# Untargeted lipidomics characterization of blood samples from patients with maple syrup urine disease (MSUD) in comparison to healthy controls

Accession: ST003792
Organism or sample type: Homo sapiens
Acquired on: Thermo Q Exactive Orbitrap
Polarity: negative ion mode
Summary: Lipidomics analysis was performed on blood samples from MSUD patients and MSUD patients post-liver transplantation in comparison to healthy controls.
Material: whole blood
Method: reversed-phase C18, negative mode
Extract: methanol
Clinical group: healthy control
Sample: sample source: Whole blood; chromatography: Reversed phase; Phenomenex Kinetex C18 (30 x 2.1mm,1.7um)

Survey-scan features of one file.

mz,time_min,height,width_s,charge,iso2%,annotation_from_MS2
192.066,0.57,3.3e5,7,-,-,
201.025,0.63,1.5e6,135,-,-,
448.307,0.66,6.4e5,5,-,-,
311.223,0.75,5.7e5,13,1,3,C18H31O4-
239.060,1.01,2.8e5,8,-,-,
223.028,1.02,4.0e5,8,1,9,
391.286,1.12,3.6e5,4,1,4,
235.973,1.30,5.2e5,116,-,-,
234.976,1.30,4.1e5,119,-,-,
295.228,1.46,7.0e5,5,1,3,
445.200,1.48,7.8e5,4,1,4,
265.148,1.48,7.8e5,4,1,4,
297.153,1.53,1.4e6,5,1,5,
413.197,1.53,3.5e5,4,1,5,
473.218,1.54,3.2e6,7,1,6,
507.321,1.58,3.3e5,3,1,5,
199.170,1.64,1.4e6,4,1,-,
295.228,1.68,4.2e5,6,1,-,
297.244,1.69,1.6e6,4,1,2,
311.169,1.71,5.7e6,5,1,4,
544.268,1.71,5.8e5,3,1,6,C26H44NO9P [M-H]-
674.183,1.74,1.8e6,13,1,10,
632.173,1.74,1.1e6,9,1,8,
674.219,1.74,5.8e5,10,1,12,
378.242,1.81,2.9e6,4,1,3,
225.186,1.81,6.4e5,3,1,-,
271.228,1.82,5.9e5,3,1,2,C16H31O3-
526.315,1.83,9.1e5,3,1,5,
293.179,1.84,5.1e5,3,1,4,
325.184,1.87,7.6e6,5,1,4,C18H29O3S-
299.259,1.88,2.8e5,7,1,-,
571.289,1.89,6.1e5,3,1,6,LPI 16:0; C25H49O12P [M-H]-
496.268,1.90,4.7e5,3,1,-,
452.279,1.90,3.8e5,3,1,3,
380.257,1.91,1.3e6,4,1,3,
297.244,1.93,7.3e5,8,-,-,
552.331,1.93,5.6e5,5,1,5,
482.349,1.96,5.0e5,2,1,7,
217.003,1.97,4.8e5,158,-,-,
409.236,1.99,6.6e5,2,1,4,
626.347,1.99,3.2e5,3,1,8,
522.284,1.99,8.3e5,5,-,-,C24H45NO9P-
540.331,1.99,7.0e5,3,1,5,
339.200,2.01,7.2e6,4,1,4,
602.347,2.01,1.6e6,3,1,7,
578.346,2.02,1.4e7,3,1,7,
524.278,2.02,9.6e5,3,1,6,LPE 22:6; C27H44NO7P [M-H]-
504.309,2.02,6.2e5,3,1,-,C25H47NO7P-
564.331,2.02,3.1e5,3,1,-,
500.278,2.04,5.3e6,3,1,5,
581.288,2.04,3.4e5,6,2,-,
417.211,2.04,3.1e5,5,1,-,
476.278,2.06,3.1e6,3,1,4,LPE 18:2; C23H44NO7P [M-H]-
299.202,2.06,1.3e6,3,1,-,
301.217,2.08,1.8e6,3,1,2,C20H29O2-
458.349,2.08,7.7e5,3,1,5,
205.159,2.08,2.9e5,3,1,-,
227.201,2.09,9.5e6,3,1,1,
1093.614,2.10,5.8e5,3,1,22,
277.217,2.11,5.2e6,3,1,2,
526.293,2.11,6.5e5,3,1,6,
604.362,2.12,1.0e6,3,1,8,
299.259,2.13,8.0e5,3,1,-,C18H35O3-
554.346,2.15,5.7e7,3,1,6,
281.248,2.15,3.1e6,4,1,-,
480.309,2.15,2.8e6,3,1,5,
1049.679,2.15,1.7e6,3,1,-,
484.364,2.15,1.4e6,4,1,5,
540.331,2.15,1.0e6,3,1,-,
636.350,2.15,6.0e5,3,1,-,
524.299,2.16,2.7e7,3,1,4,
599.320,2.16,2.9e6,3,1,7,LPI 18:0; C27H53O12P [M-H]-
1019.632,2.16,8.4e5,3,1,22,
502.294,2.16,6.5e5,4,1,-,LPE 20:3; C25H46NO7P [M-H]-
546.281,2.16,3.7e5,3,1,-,
640.347,2.16,3.4e5,3,1,-,
452.278,2.18,1.7e7,4,1,4,LPE 16:0; C21H44NO7P [M-H]-
654.362,2.18,8.7e5,3,-,-,
253.217,2.19,1.0e7,4,1,1,
622.336,2.19,7.6e5,4,1,8,
467.374,2.19,6.4e5,4,1,-,
580.362,2.20,9.0e6,3,1,6,
327.233,2.20,2.9e6,3,1,3,
506.325,2.20,3.5e5,3,1,-,
670.038,2.20,2.8e5,3,-,-,
537.416,2.21,3.8e5,5,1,8,
407.317,2.23,6.1e5,3,1,-,
478.294,2.24,1.0e7,3,1,4,LPE 18:1; C23H46NO7P [M-H]-
437.267,2.24,4.9e5,3,1,-,
538.351,2.25,5.8e5,3,1,-,
650.368,2.25,4.5e5,3,1,-,
303.233,2.26,3.3e7,3,1,2,
241.217,2.26,3.1e6,3,1,1,
540.367,2.26,1.8e6,3,1,5,
528.309,2.26,1.6e6,3,1,6,LPE 22:4; C27H48NO7P [M-H]-
445.332,2.26,4.6e5,7,1,-,
385.236,2.27,3.6e5,3,1,-,
568.362,2.27,1.3e6,5,1,6,
1121.645,2.27,4.8e5,3,1,23,
740.472,2.28,4.4e5,3,1,-,
279.233,2.29,1.2e8,3,1,2,
436.283,2.29,9.6e6,3,1,-,
559.473,2.29,1.5e6,3,1,-,
438.300,2.29,1.4e6,3,1,4,
361.236,2.29,1.3e6,3,1,-,
223.028,2.29,7.0e5,3,-,-,
239.059,2.29,5.1e5,3,-,-,
209.492,2.29,5.0e5,3,-,-,
609.528,2.29,4.8e5,3,1,13,
581.455,2.29,4.3e5,3,1,-,C36H62NaO4-
585.438,2.29,3.2e5,3,1,-,
566.383,2.31,8.9e5,3,1,5,
466.294,2.31,3.5e5,3,1,-,
539.432,2.32,4.1e5,5,1,-,
341.270,2.33,2.9e5,5,1,-,
329.249,2.34,2.1e6,3,1,3,
267.233,2.34,1.4e6,4,1,-,
464.316,2.34,4.2e5,4,1,-,
462.299,2.35,2.6e6,4,1,-,
486.380,2.35,9.2e5,2,1,6,
708.446,2.36,2.8e5,3,1,-,
561.380,2.37,8.5e5,3,1,-,
141.016,2.37,7.8e5,7,-,-,
478.294,2.37,3.5e5,3,-,-,
508.340,2.39,1.6e6,3,1,6,C25H51NO7P-
1105.741,2.39,8.8e5,2,1,-,
568.362,2.39,6.7e5,3,1,-,
664.381,2.39,3.8e5,3,-,-,
582.378,2.40,3.7e7,3,1,7,
305.248,2.40,4.9e6,3,1,2,
778.597,2.40,2.9e6,3,1,12,
890.504,2.40,3.0e5,9,1,-,
255.233,2.42,3.3e8,3,1,1,
511.473,2.42,6.7e6,2,1,7,
337.236,2.42,3.3e6,3,1,2,
533.455,2.42,1.9e6,2,1,-,
874.509,2.42,1.8e6,6,1,19,C44H77NO14P-
270.171,2.42,9.5e5,3,-,-,
450.299,2.42,5.5e5,4,1,-,
271.286,2.42,5.3e5,4,-,-,
561.437,2.42,4.5e5,3,1,-,
585.528,2.43,1.4e6,4,1,13,
564.345,2.43,3.8e5,2,1,-,
353.210,2.43,2.9e5,3,-,-,
480.309,2.44,1.0e7,3,1,5,
608.393,2.44,3.7e5,3,1,-,
891.531,2.45,4.0e5,2,1,-,
695.312,2.47,8.5e6,3,1,9,
698.287,2.47,5.1e5,3,1,-,
506.325,2.47,3.6e5,3,-,-,
795.273,2.47,3.4e5,3,1,-,
864.560,2.47,3.3e5,5,1,-,
281.248,2.48,2.0e8,3,1,2,
563.504,2.48,3.5e6,3,1,-,
363.252,2.48,2.4e6,4,1,-,
917.547,2.48,1.5e6,3,1,-,
611.544,2.48,1.2e6,4,1,10,
593.479,2.48,1.0e6,6,1,-,
585.486,2.48,9.0e5,3,-,-,
205.638,2.48,8.7e5,3,-,-,
379.226,2.48,3.2e5,3,-,-,
282.236,2.48,2.8e5,3,-,-,
331.264,2.49,3.2e6,3,1,-,
858.514,2.49,2.0e6,7,1,-,
491.320,2.49,3.5e5,3,1,-,
465.304,2.51,1.6e7,3,1,4,
389.291,2.51,7.6e5,4,1,-,
568.398,2.51,7.2e5,3,1,-,
703.456,2.51,4.6e5,5,1,11,
856.498,2.52,4.0e5,12,1,-,
239.059,2.52,3.3e5,5,-,-,
500.967,2.53,6.4e5,11,1,33,
562.351,2.53,3.3e5,3,1,-,
505.336,2.53,3.0e5,3,-,-,
573.452,2.53,2.8e5,5,1,-,
464.314,2.54,1.1e7,3,1,-,
466.331,2.54,1.3e6,3,1,-,
496.973,2.54,1.2e6,10,1,91,
463.012,2.54,6.2e5,10,1,75,
494.976,2.54,5.4e5,10,1,-,
415.307,2.54,5.3e5,5,1,-,
436.952,2.54,4.7e5,10,1,95,
890.576,2.54,3.8e5,7,1,-,
888.561,2.54,3.3e5,9,1,-,
828.503,2.54,3.2e5,13,1,-,
461.015,2.54,3.2e5,10,-,-,
269.249,2.56,4.7e6,4,1,2,
479.320,2.56,1.7e6,4,1,-,
307.264,2.56,1.5e6,4,1,-,
141.016,2.56,7.9e5,17,-,-,
369.301,2.57,5.7e5,5,1,-,
595.494,2.59,6.1e5,7,1,10,
532.931,2.59,5.5e5,12,1,64,
590.383,2.59,3.9e5,4,-,-,
818.519,2.59,3.7e5,4,1,15,
472.910,2.59,3.0e5,12,-,-,
470.913,2.59,2.8e5,13,-,-,
479.024,2.60,6.4e5,11,-,-,
481.021,2.60,2.8e5,9,-,-,
295.264,2.62,4.2e5,5,1,-,
